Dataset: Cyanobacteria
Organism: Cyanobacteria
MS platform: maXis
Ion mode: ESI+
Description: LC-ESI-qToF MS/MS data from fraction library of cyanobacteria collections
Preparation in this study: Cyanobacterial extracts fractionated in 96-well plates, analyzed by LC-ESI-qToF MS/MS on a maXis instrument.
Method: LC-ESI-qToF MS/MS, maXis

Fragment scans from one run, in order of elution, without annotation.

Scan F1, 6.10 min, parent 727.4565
45.0575:11 187.1577:12 227.1215:10 362.2061:11 362.3004:13 383.2200:12 386.2704:11 389.2692:17 390.2613:15 391.1832:11 394.1884:11 403.2772:10 507.3164:11 727.4562:100

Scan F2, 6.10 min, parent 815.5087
99.0430:12 180.0893:12 243.1348:11 263.1369:11 283.2091:10 367.1622:9 375.1720:11 396.2894:13 412.2917:11 464.2250:11 563.2720:10 578.0148:11 813.4686:13 815.5121:100

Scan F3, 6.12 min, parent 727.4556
149.0956:6 158.1177:7 215.0983:7 259.1523:6 362.2971:17 364.2052:6 367.2692:6 386.2456:7 390.2670:9 391.2231:10 597.2549:6 650.7777:7 723.4982:6 727.4579:100

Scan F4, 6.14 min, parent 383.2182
147.0805:6 165.0523:10 201.0484:12 217.0831:100 218.0864:19 253.1562:21 257.1501:9 298.1907:11 339.1948:30 340.1902:10 365.2047:11 368.2237:7 381.2005:9 383.2188:20

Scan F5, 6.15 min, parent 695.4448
179.0671:8 191.0682:54 215.1396:9 341.2102:9 359.2207:100 360.2211:23 362.2403:8 365.2132:9 375.1829:8 381.1986:14 383.2169:8 384.2208:6 385.2318:8 693.3887:7

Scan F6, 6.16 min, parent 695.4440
191.0676:60 192.0701:11 195.0338:11 339.1835:6 357.1725:4 359.2195:100 360.2197:30 361.2329:9 363.1870:5 365.2104:5 375.1859:6 381.2031:14 383.2229:15 385.2372:6

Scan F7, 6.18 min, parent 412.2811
185.0814:22 198.0893:22 240.1354:5 296.1983:14 297.2052:44 298.2115:6 314.2094:11 326.2116:15 327.2110:6 329.1984:13 337.2347:19 338.2049:9 394.2688:19 412.2830:100

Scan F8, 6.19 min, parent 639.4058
191.0682:36 192.0688:6 214.1303:6 217.1611:8 301.1407:37 302.1465:7 314.1273:5 319.1776:5 319.2285:6 341.2121:8 359.2179:29 360.2188:9 361.2359:17 639.4081:100

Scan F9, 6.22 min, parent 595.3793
155.0706:7 186.0892:8 201.1151:8 201.1377:7 202.0730:7 227.1273:7 239.0989:7 257.1185:10 257.1537:7 293.1181:7 370.6751:8 409.2425:8 538.2896:8 595.3812:100

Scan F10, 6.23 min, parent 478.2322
162.0931:2 166.9878:2 178.0878:4 193.0853:3 200.0710:2 233.0928:2 250.1777:5 251.1853:3 388.2507:3 399.1791:3 412.2804:3 413.2868:2 441.3078:2 478.2335:100

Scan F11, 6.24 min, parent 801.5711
185.0807:11 198.0885:9 199.0970:5 212.1043:5 240.1349:4 268.1685:3 297.2069:6 326.2066:3 338.2089:18 339.2117:5 394.2698:6 412.2826:100 413.2838:24 414.2867:6

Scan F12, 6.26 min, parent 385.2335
177.0519:40 178.0929:14 213.1240:11 217.1230:16 218.1240:18 219.1043:12 253.1544:12 258.1590:41 259.1655:13 299.1620:47 327.2263:11 367.2220:23 383.2181:12 385.2348:100

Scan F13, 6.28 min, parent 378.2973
105.0703:10 122.0570:10 164.1054:19 220.1658:17 234.1826:10 239.1517:14 262.2154:11 263.2205:27 264.2265:12 278.2109:12 292.2239:25 360.2866:20 361.2933:13 378.2973:100

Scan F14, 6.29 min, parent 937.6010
210.1430:2 280.2496:2 335.1891:2 338.2104:3 373.1627:2 394.2496:5 412.2813:11 547.8160:3 548.1698:3 548.3120:100 549.3155:28 550.3130:10 551.3199:2 623.1733:2

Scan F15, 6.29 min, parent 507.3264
155.0668:14 174.0960:8 200.1046:12 235.1302:8 252.9929:9 272.1035:8 281.1032:8 302.2180:9 327.2243:8 375.1877:13 383.1867:13 397.2332:10 437.2265:10 507.3258:100

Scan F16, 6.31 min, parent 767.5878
185.0807:5 198.0869:3 207.1566:3 268.1703:4 304.2250:7 338.2087:60 339.2119:11 360.2861:3 378.2977:28 379.3038:6 394.2712:4 412.2830:100 413.2850:31 414.2891:4

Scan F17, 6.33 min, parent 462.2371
134.0989:3 155.0148:2 162.0882:4 171.0215:3 177.0915:6 203.1127:2 219.0948:4 244.9881:3 250.1782:7 372.2509:4 394.2267:5 395.2423:2 459.2644:3 462.2382:100

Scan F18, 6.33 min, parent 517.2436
159.1153:16 173.1258:10 253.1956:9 263.0827:9 291.0976:9 295.1624:10 308.1080:10 337.1011:11 357.1786:13 391.7032:10 392.7044:9 473.3694:9 515.3424:10 517.2438:100

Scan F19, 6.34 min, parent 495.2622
127.0332:14 155.0278:17 195.1010:10 212.0876:19 213.0870:12 229.0330:9 243.0977:10 268.1118:12 280.1539:8 286.1230:11 382.1816:12 467.2635:36 493.0424:9 495.2649:100

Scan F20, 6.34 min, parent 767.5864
185.0814:22 198.0879:4 268.1684:3 269.1761:5 304.2235:14 305.2286:4 338.2077:9 378.2968:27 379.3003:9 394.2732:4 395.2798:3 412.2818:100 413.2849:31 414.2854:4

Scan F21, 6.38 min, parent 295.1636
137.0943:8 140.1593:8 142.1256:9 160.1355:18 163.1142:8 233.1901:8 251.2014:17 251.2371:9 252.2431:8 261.2234:8 266.1773:8 293.1436:13 293.2414:29 295.1633:100

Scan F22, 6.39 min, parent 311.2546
117.0462:5 135.1230:6 155.0494:6 176.1582:6 207.1365:6 237.1026:5 251.1995:5 252.2020:5 270.1764:7 289.1414:15 295.1697:10 309.1277:10 309.2393:59 311.2554:100

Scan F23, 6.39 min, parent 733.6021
164.1006:5 264.1930:6 292.2225:6 304.2248:67 305.2269:14 306.2213:6 337.2381:5 360.2904:5 375.2466:9 378.2971:100 379.3025:17 380.3014:6 419.1827:5 462.2395:4

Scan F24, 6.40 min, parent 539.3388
119.0204:3 197.0798:4 213.1820:4 230.1248:3 233.0779:3 289.1480:100 289.2020:7 290.1495:17 307.1577:41 308.1602:5 324.1524:5 365.1860:4 499.2802:4 537.3376:8

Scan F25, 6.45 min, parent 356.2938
95.0855:5 105.0694:19 121.1052:6 122.0964:22 215.1807:6 217.1922:8 233.1891:8 242.2123:6 256.2272:7 320.3008:6 322.3124:8 323.3088:7 354.2790:17 356.2928:100

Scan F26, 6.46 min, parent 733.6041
117.0764:11 192.1320:11 221.1546:11 264.1944:13 310.1755:12 311.1817:10 360.2834:20 375.2537:13 378.2974:100 379.3011:48 380.3038:10 394.2675:10 396.2977:14 412.2770:12

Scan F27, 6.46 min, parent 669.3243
192.1313:13 309.2401:10 310.1711:13 311.2509:17 360.2941:11 378.2978:43 379.3036:16 535.2693:18 595.2849:22 596.3034:13 597.3044:12 651.2677:10 653.2950:11 669.3271:100

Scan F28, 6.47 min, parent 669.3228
211.0602:12 310.1740:28 311.2579:25 360.2805:15 378.3012:43 379.3015:15 381.1637:13 591.2544:13 595.2877:52 597.2965:14 609.3207:18 623.2991:14 651.2697:15 669.3252:100

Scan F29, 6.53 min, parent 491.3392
171.1385:7 240.1647:8 265.1473:100 267.1467:13 271.1652:11 283.1577:61 284.1617:15 301.1693:12 307.1362:9 355.6867:8 386.1374:8 393.2357:12 477.3569:8 491.3414:27

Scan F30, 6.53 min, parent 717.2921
265.1467:100 266.1512:15 276.1936:10 283.1575:40 301.1689:18 360.2873:47 361.2920:10 378.2961:16 491.3371:95 492.3440:29 595.2842:11 657.2676:10 658.2779:9 717.2936:49
